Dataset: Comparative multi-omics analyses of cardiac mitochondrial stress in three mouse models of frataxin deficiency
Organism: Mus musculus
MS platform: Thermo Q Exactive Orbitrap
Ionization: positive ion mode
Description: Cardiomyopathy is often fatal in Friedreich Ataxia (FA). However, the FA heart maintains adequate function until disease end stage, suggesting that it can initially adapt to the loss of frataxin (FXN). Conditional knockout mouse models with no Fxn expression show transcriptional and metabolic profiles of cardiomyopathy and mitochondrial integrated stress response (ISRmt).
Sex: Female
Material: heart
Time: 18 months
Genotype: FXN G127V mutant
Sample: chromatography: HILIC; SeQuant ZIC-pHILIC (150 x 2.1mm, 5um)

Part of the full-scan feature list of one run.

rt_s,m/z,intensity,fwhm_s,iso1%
565,281.030,4.6e4,31,-
565,304.050,4.5e4,17,-
566,122.547,5.8e4,14,-
566,265.077,4.5e4,17,-
566,107.967,3.5e4,23,-
566,153.102,3.4e4,37,-
568,245.075,7.0e4,15,-
569,203.139,1.1e5,22,-
569,134.118,6.0e4,27,-
569,176.135,5.8e4,14,-
569,170.048,5.7e4,14,-
569,210.043,5.3e4,13,-
569,146.980,5.1e4,42,-
569,263.024,4.1e4,11,-
570,302.160,3.4e5,13,17
570,385.129,1.1e5,12,-
570,220.025,5.4e4,14,-
570,281.055,4.8e4,18,-
572,198.043,2.2e5,15,-
572,177.087,1.5e5,12,-
572,245.150,7.6e4,18,-
572,165.114,5.9e4,33,-
572,297.192,3.3e4,12,-
573,252.144,4.5e5,17,13
573,318.155,2.1e5,10,23
573,288.192,7.8e4,14,-
574,183.044,3.4e5,12,-
574,126.022,8.7e4,22,-
574,329.006,5.4e4,49,-
574,294.228,4.1e4,40,-
575,262.982,1.1e5,15,-
575,206.028,1.1e5,32,-
575,227.007,5.7e4,12,-
575,239.019,4.7e4,26,-
575,206.102,4.1e4,13,-
575,188.035,3.5e4,8,-
575,416.373,3.4e4,22,-
575,179.995,3.3e4,27,-
577,166.054,1.9e5,13,-
577,288.144,1.7e5,12,14
577,276.144,1.6e5,12,-
577,162.076,6.8e4,17,-
577,247.140,4.4e4,12,-
577,138.022,3.7e4,12,-
577,169.058,3.6e4,12,-
578,128.954,1.3e5,18,-
578,219.041,1.2e5,12,-
578,247.004,9.2e4,18,-
578,174.088,6.8e4,17,-
578,241.023,5.6e4,12,-
578,180.979,4.2e4,36,-
578,285.043,4.0e4,9,-
579,276.063,6.8e4,10,-
579,243.109,3.9e4,14,-
579,318.080,3.6e4,17,-
581,171.113,3.8e5,45,10
581,254.081,2.4e5,11,8
581,808.147,1.2e5,11,-
581,198.089,8.9e4,10,-
581,131.118,6.9e4,36,-
581,99.055,6.7e4,50,-
581,264.133,6.6e4,10,-
581,263.074,6.0e4,15,-
581,824.112,4.1e4,9,-
581,237.054,3.6e4,9,-
582,210.097,3.2e5,10,-
582,168.077,2.4e5,37,-
582,304.175,1.5e5,11,24
582,263.061,1.3e5,10,-
582,273.108,1.2e5,10,-
582,320.065,9.6e4,9,-
582,154.086,5.4e4,34,-
582,369.225,4.0e4,8,-
582,298.174,3.4e4,8,-
583,124.087,4.0e5,51,-
583,279.039,1.1e5,9,-
583,156.138,4.6e4,40,-
583,164.082,4.1e4,10,-
583,136.039,3.7e4,33,-
583,178.123,3.7e4,38,-
583,832.240,3.4e4,40,-
584,350.102,1.4e5,7,-
584,332.171,8.8e4,8,-
586,176.041,2.4e5,6,-
586,307.110,1.3e5,5,-
586,356.078,1.3e5,6,-
586,296.066,1.2e5,6,-
586,340.101,9.5e4,9,-
586,115.095,7.2e4,38,-
586,293.053,7.1e4,5,-
586,186.034,5.8e4,38,-
586,195.087,5.4e4,14,-
586,220.118,5.0e4,49,-
586,685.203,4.3e4,44,-
587,542.233,2.7e5,6,-
587,190.130,2.4e5,15,-
587,411.162,1.9e5,7,-
587,361.114,1.3e5,13,-
587,96.044,1.3e5,56,-
587,673.300,1.2e5,5,-
